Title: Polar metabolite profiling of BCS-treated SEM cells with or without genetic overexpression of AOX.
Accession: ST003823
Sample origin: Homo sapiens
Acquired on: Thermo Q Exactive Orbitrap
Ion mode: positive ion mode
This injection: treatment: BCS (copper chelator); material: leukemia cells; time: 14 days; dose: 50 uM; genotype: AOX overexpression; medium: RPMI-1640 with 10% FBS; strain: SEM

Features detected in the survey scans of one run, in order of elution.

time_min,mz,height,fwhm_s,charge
3.68,442.910,6.8e4,56,-
3.68,377.143,6.3e4,16,-
3.68,294.115,5.5e4,43,-
3.68,813.611,5.3e4,10,-
3.68,153.127,5.1e4,19,-
3.68,83.085,4.7e4,73,-
3.68,147.080,4.1e4,15,-
3.68,90.055,3.8e4,18,-
3.68,720.583,3.6e4,15,-
3.70,150.055,1.2e5,16,-
3.70,385.047,8.5e4,25,-
3.73,168.065,2.5e5,13,-
3.73,412.934,1.6e5,56,-
3.73,253.154,6.1e4,62,-
3.73,332.148,5.2e4,21,-
3.73,230.247,4.7e4,35,-
3.73,446.232,4.6e4,10,-
3.75,242.283,9.9e4,25,-
3.75,175.144,4.3e4,23,-
3.75,157.086,4.3e4,16,-
3.75,445.380,3.9e4,13,-
3.75,310.221,3.9e4,18,-
3.75,173.164,3.6e4,23,-
3.75,90.547,3.4e4,12,-
3.78,487.003,2.7e5,25,1
3.78,721.500,1.1e5,118,1
3.78,450.972,9.5e4,57,-
3.78,446.035,9.3e4,12,-
3.78,314.146,5.3e4,64,-
3.78,430.947,5.3e4,25,-
3.78,476.003,5.2e4,50,-
3.78,287.221,5.2e4,35,-
3.80,474.007,3.7e5,60,-
3.80,213.148,4.9e4,16,-
3.80,294.226,4.3e4,13,-
3.80,270.060,4.3e4,9,-
3.82,143.081,5.7e4,13,-
3.82,227.102,4.4e4,25,-
3.82,326.195,4.2e4,13,-
3.82,136.105,3.2e4,16,-
3.85,226.074,1.2e5,18,-
3.85,394.350,4.3e4,18,-
3.85,199.132,3.8e4,9,-
3.87,438.376,6.2e4,119,-
3.87,261.241,5.7e4,28,-
3.87,445.734,5.3e4,9,-
3.87,297.133,5.1e4,40,-
3.87,109.101,4.5e4,15,-
3.87,136.075,4.0e4,40,-
3.87,179.106,3.7e4,6,-
3.87,126.091,3.3e4,25,-
3.87,87.044,3.3e4,7,-
3.87,281.174,3.1e4,7,-
3.90,446.026,1.2e5,48,-
3.90,331.146,1.1e5,19,-
3.90,446.946,1.0e5,50,-
3.90,181.016,8.8e4,16,-
3.90,272.185,5.0e4,64,-
3.90,119.085,3.7e4,23,-
3.92,199.026,4.4e5,19,1
3.92,446.017,2.0e5,63,-
3.92,475.010,7.8e4,69,-
3.92,326.252,4.6e4,62,-
3.92,90.547,4.5e4,10,-
3.92,506.254,4.0e4,9,-
3.92,157.072,3.7e4,12,-
3.92,256.226,3.5e4,10,-
3.92,183.013,3.4e4,6,-
3.95,446.226,8.6e4,21,-
3.95,115.050,6.9e4,16,-
3.95,308.278,4.2e4,22,-
3.95,211.132,4.2e4,22,-
3.97,103.050,6.3e4,15,-
3.97,461.204,4.3e4,23,-
3.97,123.091,3.3e4,13,-
4.00,175.082,3.0e5,13,-
4.00,871.934,4.8e4,57,-
4.00,214.099,4.3e4,25,-
4.00,232.081,4.2e4,10,-
4.00,162.076,3.6e4,41,-
4.02,398.974,1.5e5,66,-
4.02,111.493,1.4e5,69,-
4.02,252.996,6.1e4,159,-
4.02,90.546,5.0e4,38,-
4.02,283.174,4.9e4,25,-
4.02,157.097,4.7e4,18,-
4.02,248.169,3.8e4,19,-
4.02,202.143,3.7e4,7,-
4.02,197.153,3.5e4,18,-
4.04,449.967,4.7e5,63,-
4.04,150.112,1.4e5,13,-
4.04,647.454,1.3e5,149,-
4.04,396.959,1.1e5,57,-
4.04,446.221,9.8e4,22,-
4.04,191.067,8.9e4,26,-
4.04,172.060,6.3e4,12,-
4.04,140.107,5.9e4,21,-
4.04,197.128,5.0e4,25,-
4.04,111.743,4.5e4,13,-
4.04,172.141,4.4e4,53,-
4.04,112.075,4.3e4,21,-
4.04,213.086,3.9e4,22,-
4.07,289.054,6.9e4,15,-
4.07,459.973,4.5e4,37,-
4.07,159.149,4.2e4,12,-
4.07,137.045,3.9e4,13,-
4.07,133.101,3.1e4,13,-
4.09,428.949,2.0e5,51,1
4.09,177.054,4.6e4,22,-
4.09,215.066,4.0e4,19,-
4.09,832.235,3.8e4,16,-
4.12,212.149,5.7e4,23,-
4.12,493.979,4.9e4,19,-
4.12,81.044,4.2e4,10,-
4.12,157.085,3.9e4,15,-
4.14,227.127,5.6e4,31,-
4.14,171.101,5.3e4,72,-
4.14,197.117,5.2e4,19,-
4.14,161.067,4.2e4,6,-
4.17,169.122,4.2e4,38,-
4.17,257.112,3.3e4,9,-
4.19,297.241,5.6e4,66,-
4.19,87.104,4.6e4,53,-
4.19,178.035,4.6e4,28,-
4.19,584.019,3.6e4,9,-
4.19,165.113,3.5e4,15,-
4.22,445.722,7.5e4,28,-
4.22,336.108,4.9e4,23,-
4.22,281.138,4.0e4,56,-
4.22,144.174,3.9e4,21,-
4.22,114.055,3.7e4,10,-
4.22,295.189,3.3e4,16,-
4.24,491.981,3.3e5,116,-
4.24,74.060,1.9e5,25,-
4.24,842.942,1.5e5,42,-
4.24,343.112,6.9e4,21,-
4.24,382.980,6.2e4,57,-
4.24,356.278,4.8e4,94,-
4.24,763.592,4.7e4,18,-
4.24,481.940,4.6e4,16,-
4.24,138.091,4.6e4,29,-
4.24,506.254,3.4e4,10,-
4.26,403.303,7.3e4,232,-
4.26,253.179,5.8e4,45,-
4.26,394.351,5.4e4,20,-
4.26,71.085,5.3e4,163,-
4.26,526.431,4.1e4,31,-
4.26,285.205,4.1e4,44,-
4.26,400.240,3.9e4,40,-
4.26,332.148,3.4e4,10,-
4.29,648.457,6.7e4,135,-
4.29,291.252,4.1e4,25,-
4.29,187.096,3.6e4,10,-
4.29,124.075,3.6e4,15,-
4.29,227.200,3.3e4,29,-
4.31,841.940,3.9e5,56,-
4.31,335.104,2.5e5,41,-
4.31,446.002,2.4e5,44,-
4.31,158.190,1.8e5,20,-
4.31,843.938,1.2e5,26,-
4.31,258.079,9.6e4,41,-
4.31,492.984,9.0e4,83,-
4.31,90.108,9.0e4,10,-
4.31,759.212,6.6e4,40,-
4.31,90.547,6.5e4,41,-
4.31,177.112,6.0e4,19,-
4.31,213.148,5.9e4,53,-
4.31,259.114,5.6e4,12,-
4.31,414.057,5.5e4,13,-
4.31,477.930,4.9e4,12,-
4.31,90.217,4.6e4,32,-
4.31,227.102,4.2e4,12,-
4.31,704.570,4.1e4,10,-
4.31,179.127,4.0e4,22,-
4.31,292.072,3.8e4,23,-
4.31,293.041,3.6e4,9,-
4.34,127.039,5.7e4,22,-
4.34,368.423,5.5e4,123,-
4.34,384.292,4.4e4,32,-
4.34,230.174,4.1e4,38,-
4.34,165.091,3.8e4,28,-
4.36,335.005,9.9e4,13,-
4.36,612.176,3.8e4,21,-
4.36,210.112,3.2e4,12,-
4.39,869.936,1.2e5,83,1
4.39,143.081,1.0e5,19,-
4.39,311.184,4.9e4,15,-
4.39,202.016,4.6e4,47,-
4.39,107.070,4.3e4,47,-
4.39,109.101,4.0e4,45,-
4.39,157.097,3.6e4,7,-
4.41,179.091,4.7e4,7,-
4.41,155.081,4.3e4,19,-
4.41,184.112,4.2e4,28,-
4.41,180.101,4.1e4,7,-
4.41,202.143,4.1e4,13,-
4.41,119.035,4.0e4,9,-
4.41,283.174,3.7e4,41,-
4.41,96.044,3.5e4,16,-
4.41,159.157,3.5e4,16,-
4.41,87.104,3.2e4,9,-
4.43,406.013,4.1e4,13,-
4.43,89.079,3.9e4,28,-
4.46,137.059,2.0e5,15,-
4.46,141.113,8.0e4,20,-
4.46,90.108,6.8e4,13,-
4.46,830.897,5.8e4,48,-
4.46,137.069,3.9e4,10,-
4.46,239.163,3.8e4,19,-
4.48,130.122,5.8e4,60,-
4.48,382.014,5.8e4,97,-
4.48,235.169,5.4e4,73,-
4.48,199.096,4.9e4,42,-
4.51,330.007,6.6e4,128,-
4.51,223.169,4.3e4,13,-
4.51,240.152,3.5e4,6,-
4.51,102.091,3.2e4,10,-
4.53,380.983,7.4e4,92,-
4.53,277.200,6.6e4,168,-
4.53,90.055,6.6e4,38,-
4.53,127.111,6.0e4,26,-
4.53,310.221,4.3e4,23,-
4.53,154.086,3.8e4,23,-
4.53,204.122,3.6e4,15,-
4.56,247.114,7.5e4,19,-
4.56,133.101,4.5e4,29,-
4.56,123.116,4.3e4,132,-
4.56,760.211,3.8e4,13,-
4.56,123.091,3.8e4,15,-
4.56,681.475,3.8e4,6,-
4.56,127.075,3.5e4,18,-
4.56,200.037,3.4e4,18,-
4.58,210.133,1.2e5,19,-
4.58,414.233,7.2e4,26,-
4.58,184.096,7.1e4,83,-
4.58,138.055,4.9e4,37,-
4.58,179.106,3.5e4,25,-
4.61,394.015,3.8e4,28,-
4.61,175.082,3.7e4,15,-
4.61,251.200,3.4e4,25,-
4.63,369.000,1.4e5,47,-
4.63,133.086,4.3e4,45,-
4.63,388.251,3.9e4,13,-
4.63,351.997,3.8e4,12,-
4.65,338.340,4.1e5,101,1
4.65,202.107,1.8e5,67,-
4.65,792.943,7.6e4,76,-
4.65,354.334,5.4e4,18,-
4.65,216.122,4.9e4,57,-
4.65,328.108,4.8e4,7,-
4.65,294.115,4.5e4,34,-
4.65,418.945,4.5e4,63,-
4.65,438.375,4.0e4,16,-
4.65,179.063,4.0e4,15,-
4.65,292.073,3.7e4,7,-
4.65,230.174,3.7e4,13,-
4.65,136.105,3.1e4,7,-
4.68,414.027,4.7e5,13,-
4.68,199.983,2.3e5,69,-
4.68,218.138,2.1e5,18,-
4.68,281.098,1.6e5,20,-
4.68,150.000,1.2e5,38,-
4.68,177.054,4.8e4,23,-
4.68,146.117,4.3e4,31,-
4.68,225.148,3.4e4,15,-
4.68,144.174,3.4e4,10,-
4.68,160.096,3.1e4,12,-
4.70,569.170,7.4e4,44,-
4.70,414.073,6.4e4,20,-
4.70,459.973,5.2e4,9,-
4.70,397.978,4.1e4,9,-
4.70,311.185,3.5e4,20,-
4.70,254.107,3.4e4,12,-
4.73,179.127,5.3e4,22,-
4.73,87.044,4.5e4,26,-
4.73,368.262,4.1e4,13,-
4.73,136.039,3.7e4,15,-
4.75,187.180,4.6e5,13,1
4.75,193.122,3.2e4,9,-
4.75,294.205,3.2e4,10,-
4.75,222.148,3.1e4,10,-
4.78,354.012,6.5e4,73,-
4.78,270.278,3.5e4,12,-
4.80,184.006,2.3e5,92,-
4.80,241.154,1.6e5,23,-
4.80,778.963,6.7e4,67,-
4.80,123.013,5.1e4,34,-
4.80,96.044,3.5e4,10,-
4.83,421.321,4.0e4,9,-
4.83,187.144,3.6e4,9,-
4.85,158.117,2.0e5,22,-
4.85,125.071,1.7e5,18,-
4.85,193.083,1.3e5,13,-
4.85,245.095,1.0e5,40,-
4.85,165.995,6.5e4,26,-
4.85,159.112,4.2e4,7,-
4.85,151.008,4.1e4,25,-
4.85,291.252,3.1e4,13,-
4.87,159.076,6.5e4,20,-
4.87,648.457,6.3e4,19,-
4.87,157.085,4.3e4,15,-
4.87,685.196,3.9e4,31,-
4.87,275.164,3.1e4,29,-
4.90,227.127,5.1e4,25,-
4.90,309.126,4.2e4,57,-
4.90,135.080,4.1e4,13,-
4.90,152.070,3.3e4,6,-
4.90,121.028,3.1e4,18,-
4.92,169.018,5.2e4,79,-
4.92,584.019,3.7e4,16,-
4.92,287.221,3.6e4,12,-
4.92,247.226,3.3e4,23,-
4.92,271.226,3.1e4,16,-
4.97,403.003,6.5e4,34,-
4.97,231.097,6.3e4,23,-
4.97,418.998,3.9e4,6,-
4.97,245.193,3.4e4,25,-
5.00,414.027,4.1e5,13,1
5.00,813.969,2.5e5,60,-
5.00,413.958,2.0e5,51,-
5.00,413.788,1.1e5,26,-
5.00,116.070,5.5e4,22,-
5.00,130.122,5.0e4,19,-
5.00,93.070,4.2e4,13,-
5.00,125.096,4.0e4,57,-
5.00,144.065,3.8e4,23,-
5.00,384.000,3.6e4,15,-
5.00,260.185,3.2e4,12,-
5.00,85.064,3.1e4,13,-
5.02,89.996,4.2e5,45,-
5.02,103.500,1.9e5,63,-
5.02,414.057,1.5e5,13,-
5.02,415.035,1.4e5,32,-
5.02,414.219,1.1e5,12,-
5.02,810.048,6.0e4,20,-
5.02,77.038,4.5e4,31,-
5.02,177.112,4.2e4,25,-
5.04,572.082,1.7e5,16,-
5.04,118.065,1.4e5,22,-
5.04,131.049,1.2e5,15,-
5.04,332.148,5.7e4,23,-
5.04,190.086,5.5e4,12,-
5.04,388.251,5.5e4,13,-
5.04,292.072,3.6e4,35,-
5.04,337.011,3.6e4,29,-
5.04,227.200,3.4e4,19,-
5.04,285.205,3.1e4,10,-
5.07,140.079,2.0e5,19,-
5.07,157.169,1.6e5,23,-
5.07,150.000,1.3e5,31,-
5.07,103.054,9.3e4,20,-
5.07,217.139,8.2e4,18,-
5.07,98.077,6.7e4,15,-
5.07,328.010,5.8e4,9,-
5.07,81.044,4.4e4,15,-
5.07,150.063,4.2e4,13,-
5.07,241.179,3.6e4,12,-
5.09,562.054,9.8e4,15,-
5.09,178.117,9.0e4,19,-
5.09,199.116,7.6e4,19,-
5.09,221.138,5.0e4,59,-
5.09,459.973,4.6e4,28,-
5.09,368.262,4.1e4,18,-
5.09,186.148,3.8e4,10,-
5.09,207.112,3.2e4,13,-
5.12,111.081,3.4e5,20,-
5.12,434.331,5.7e4,53,-
5.12,152.107,5.5e4,18,-
5.12,537.166,5.4e4,34,-
5.12,167.083,3.9e4,22,-
5.14,158.089,1.9e5,16,-
5.14,176.107,1.2e5,7,-
5.14,128.107,6.8e4,7,-
5.14,202.071,6.6e4,18,-
5.14,201.087,4.9e4,38,-
5.14,174.106,4.7e4,23,-
5.14,199.096,3.5e4,12,-
5.14,123.116,3.3e4,18,-
5.17,176.106,1.3e5,16,-
5.17,584.018,5.8e4,10,-
5.17,141.066,3.4e4,22,-
5.19,152.128,7.2e4,45,-
5.19,114.072,5.8e4,20,-
5.22,140.016,1.0e5,37,-
5.22,415.977,6.5e4,20,-
5.22,326.252,4.0e4,19,-
5.22,200.037,3.5e4,16,-
5.22,168.138,3.3e4,13,-
5.24,185.092,9.4e4,31,-
5.24,582.022,8.4e4,88,-
5.24,392.982,7.3e4,40,-
5.24,283.189,4.7e4,22,-
5.24,340.029,4.4e4,7,-
5.26,611.178,5.1e4,35,-
5.26,108.044,4.0e4,20,-
5.26,199.133,3.9e4,15,-
5.26,418.945,3.9e4,23,-
5.29,198.185,3.2e4,7,-
5.31,414.231,1.4e5,10,-
5.31,122.060,5.0e4,15,-
